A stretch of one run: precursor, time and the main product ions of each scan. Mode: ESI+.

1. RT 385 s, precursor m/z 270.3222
186.2226	100
102.1283	27
187.2269	14
184.2074	10
132.9295	6
185.2138	5
158.9294	5
103.1301	5
84.9591	5
188.9232	5
114.9193	4
174.9389	4
85.1028	4

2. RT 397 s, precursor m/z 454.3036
313.2754	100
282.2802	14
71.0857	11
314.2816	9
98.9829	7
103.0766	7
155.0126	6
85.1025	6
283.2873	6
188.9211	5
81.0702	5
95.0839	5
173.0237	5
239.2313	5
141.1649	4
315.2780	4
142.0311	4

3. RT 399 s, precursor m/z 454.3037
313.2748	100
282.2786	27
314.2762	19
98.9857	8
71.0866	8
155.0119	6
81.0694	6
135.1187	5
95.0872	5
393.2415	4
156.9133	4

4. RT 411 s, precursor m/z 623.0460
540.0055	100
558.0176	39
477.9901	32
455.9882	21
475.9940	18
541.0064	15
415.9740	13
393.9743	12
413.9774	11
331.9558	8
478.9868	7
457.9831	7
559.0243	6
353.9551	5
351.9605	5
352.9429	5

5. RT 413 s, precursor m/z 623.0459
540.0077	100
477.9892	41
558.0174	30
455.9884	20
475.9937	18
413.9799	17
393.9697	13
541.0117	12
415.9721	12
331.9549	12
478.9944	7
395.9673	6
289.9421	5
311.9499	5
457.9790	5

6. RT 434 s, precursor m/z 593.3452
301.1560	100
180.1030	42
302.1600	14
305.1862	4
145.0674	3
303.1683	3
181.1081	3
300.1517	3

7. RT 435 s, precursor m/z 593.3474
301.1544	100
180.1032	33
302.1554	21
181.0980	3
262.9230	3
334.2453	2
137.1523	2
287.0170	2
300.1442	2
199.1157	2

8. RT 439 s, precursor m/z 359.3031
107.0860	100
135.1166	97
121.1015	96
95.0859	85
109.1013	71
149.1328	64
93.0715	59
81.0706	48
163.1464	29
147.1179	26
67.0549	25
79.0534	23
123.1188	22
91.0551	21
189.1649	20
145.1018	19
133.1007	17
195.1364	17
177.1278	16
105.0709	16
175.1494	15
136.1204	14
249.1817	13
150.1364	13
96.0882	12
119.0831	12
108.0895	12
187.1477	12
97.1013	10
161.1342	10
159.1192	10
177.1633	10
149.0981	10
85.0640	9
95.0495	9
263.2014	8

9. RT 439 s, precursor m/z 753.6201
359.2958	100
360.2969	25
341.2838	18
149.1333	10
323.2738	8
195.1380	7
163.1484	7
223.1691	6
135.1179	5
249.1835	5
209.1540	5
177.1644	5
342.2881	4
191.1818	4
245.2274	4
237.1843	4
263.2002	4
169.1215	3
181.1233	3
361.2984	3
121.1007	3
203.1789	3
324.2784	3
217.1971	2
277.2191	2
235.1670	2
231.2113	2

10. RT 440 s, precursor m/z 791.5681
451.2736	100
433.2625	46
415.2523	26
452.2773	25
434.2650	12
453.2727	8
416.2541	7
435.2699	3
359.2945	3
417.2695	3
773.5247	2
576.3872	2

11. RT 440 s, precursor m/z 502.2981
451.2737	100
433.2627	71
415.2511	63
397.2408	29
452.2778	24
434.2650	20
416.2546	12
398.2415	5
469.2869	4
435.2649	3
453.2799	3

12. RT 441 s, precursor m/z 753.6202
359.2953	100
360.2966	34
341.2849	18
323.2758	12
249.1871	9
263.2018	8
195.1410	7
245.2272	6
149.1333	6
264.2057	6
177.1625	6
361.3000	6
277.2126	5
223.1655	5
169.1219	4
181.1239	4
109.1021	4
217.1942	4
189.1632	4
231.2084	4
123.1157	4
81.0718	4
135.1161	4
237.1859	3
235.1712	3
245.1928	3
289.2119	3
163.1496	3
324.2736	3
342.2755	3
209.1549	3
150.1340	2
178.1650	2
452.2795	2
205.1579	2
147.1149	2

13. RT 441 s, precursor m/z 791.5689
451.2741	100
433.2637	55
415.2528	33
452.2749	26
416.2525	9
434.2630	9
469.2851	4
572.9193	3

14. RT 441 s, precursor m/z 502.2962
451.2723	100
433.2622	78
415.2510	58
397.2411	26
452.2721	19
434.2652	17
416.2542	14
398.2439	6
453.2780	5
435.2692	3

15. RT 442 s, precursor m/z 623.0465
540.0074	100
477.9889	32
558.0151	26
475.9952	21
455.9886	18
393.9681	17
331.9549	15
415.9732	10
541.0054	10
413.9775	8
478.9898	8
351.9593	7
289.9437	6
457.9876	6
287.9501	6
290.9292	5

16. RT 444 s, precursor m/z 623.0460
540.0056	100
477.9904	33
558.0184	30
393.9728	18
455.9900	17
475.9932	16
541.0097	10
413.9781	9
415.9713	7
351.9605	7
457.9875	7
331.9534	6
311.9442	5
478.9916	5

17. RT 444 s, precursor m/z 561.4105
478.8377	100
517.3031	85

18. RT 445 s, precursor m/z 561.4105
561.3963	100

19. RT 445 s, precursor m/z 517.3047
251.0293	100
257.0004	36
341.2167	32
341.8944	30

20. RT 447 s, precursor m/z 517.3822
517.3748	100
176.9939	10
251.0284	6

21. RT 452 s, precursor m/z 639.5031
357.2324	100
339.2218	64
375.2430	43
358.2343	15
321.2111	14
340.2268	11
376.2474	9
359.2402	2
322.2116	2

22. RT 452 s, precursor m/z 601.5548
265.2524	100
283.2641	94
247.2427	91
135.1181	28
177.1652	27
266.2560	24
167.1433	24
149.1332	23
163.1498	22
85.1020	21
209.1913	20
213.1883	19
157.1243	19
153.1268	18
111.1178	17
248.2459	16
139.1126	16
181.1572	16
284.2651	15
97.1011	13
121.1015	12
241.2195	12
185.1575	12
109.1001	11
191.1791	11
99.1166	11
125.0963	10
143.1102	10
113.1325	9
83.0869	9
111.0785	8
227.1994	7
195.1766	7
199.1701	7
205.1942	7
150.1366	6

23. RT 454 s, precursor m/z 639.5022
357.2317	100
339.2207	68
375.2439	51
358.2333	29
340.2203	13
376.2457	12
321.2128	12
377.2453	5
361.2336	4
359.2283	3
345.2419	2

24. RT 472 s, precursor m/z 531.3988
349.1832	100
285.0114	68
337.2097	66

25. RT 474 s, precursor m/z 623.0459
540.0068	100
477.9889	42
558.0172	30
393.9734	19
475.9898	17
455.9871	14
413.9767	14
415.9735	12
541.0110	11
331.9515	8
457.9792	7
351.9670	6
289.9455	5
559.0198	5
494.0096	5
478.9801	5
395.9665	5
125.9918	4
353.9649	4

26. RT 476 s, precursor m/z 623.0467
540.0068	100
477.9893	42
558.0178	34
475.9949	22
393.9699	20
455.9860	14
415.9745	13
541.0092	12
413.9779	11
351.9626	7
457.9821	6
331.9549	5
353.9587	5

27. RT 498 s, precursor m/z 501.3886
501.3763	100
501.5093	4

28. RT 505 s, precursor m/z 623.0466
540.0056	100
558.0174	29
477.9897	28
475.9918	24
413.9778	16
455.9879	15
415.9708	13
541.0115	12
393.9713	12
457.9838	8
351.9604	8
331.9568	7
478.9820	5
559.0255	5
333.9532	5
395.9615	5
125.9920	4

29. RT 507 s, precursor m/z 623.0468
540.0057	100
477.9897	30
558.0191	30
475.9936	19
393.9706	18
455.9869	16
413.9788	12
415.9734	11
541.0078	9
331.9535	9
371.9651	5
457.9803	4
125.9915	4
311.9524	4
353.9537	4

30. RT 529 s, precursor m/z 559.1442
184.8867	100
357.0716	61
109.1051	59

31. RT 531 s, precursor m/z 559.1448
184.8891	100
356.0746	60
80.9492	54
244.8463	54
225.0738	52
235.1293	49
281.0532	44
301.0533	44

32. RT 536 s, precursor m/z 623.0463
540.0070	100
477.9902	41
558.0156	33
393.9705	23
475.9937	23
415.9734	14
541.0102	13
455.9902	13
331.9553	11
457.9872	10
413.9743	6
290.9294	6
290.0063	4
373.9652	4

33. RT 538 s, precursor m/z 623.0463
540.0068	100
477.9909	40
558.0175	30
455.9892	16
475.9975	15
393.9701	15
415.9725	14
541.0092	12
413.9742	10
331.9571	9
351.9609	8
373.9646	5
559.0154	5
457.9836	4
395.9652	4
353.9544	4
125.9914	4
289.9444	4

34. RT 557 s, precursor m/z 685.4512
284.8214	100
184.8879	93
445.1398	66

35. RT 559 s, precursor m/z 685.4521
437.7947	100
315.2026	98
284.8154	86
97.0666	83
237.1100	68

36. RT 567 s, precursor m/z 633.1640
357.0702	100
184.8872	68
435.0669	44

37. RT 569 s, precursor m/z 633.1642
355.0691	100
357.0666	78
356.0771	60
224.0705	43
301.0601	40
285.0102	39
373.0984	31
300.0636	30
223.0641	29
287.0065	29
299.0557	26
286.0120	24
359.0296	24
403.1300	24
237.1140	23
361.0392	23
244.8478	23
80.9490	23
284.8139	22
266.9978	21
360.0295	20

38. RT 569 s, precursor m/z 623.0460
540.0048	100
477.9884	39
558.0145	31
393.9722	18
541.0112	13
413.9780	13
415.9722	13
475.9944	13
455.9907	12
351.9644	7
331.9511	6
353.9568	6
457.9838	5
478.9863	5

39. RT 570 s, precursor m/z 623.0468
540.0065	100
558.0137	40
477.9910	38
393.9716	23
455.9901	20
475.9920	19
541.0084	14
331.9527	12
415.9770	11
413.9807	10
351.9609	9
291.9392	5
391.9739	5
290.9283	4

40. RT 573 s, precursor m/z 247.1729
124.0869	100
83.0603	16
107.0594	15
148.0846	14
76.9359	6
66.0350	6
165.1138	4
78.9302	4
125.0886	4
80.9295	4

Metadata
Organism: Homo sapiens
Instrument: maXis
Preparation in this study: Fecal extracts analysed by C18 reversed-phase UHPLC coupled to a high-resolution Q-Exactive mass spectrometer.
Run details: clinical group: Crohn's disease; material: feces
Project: IBD Severity Part 2 Human Samples
Tags: Human, IBD, Fecal, Serum
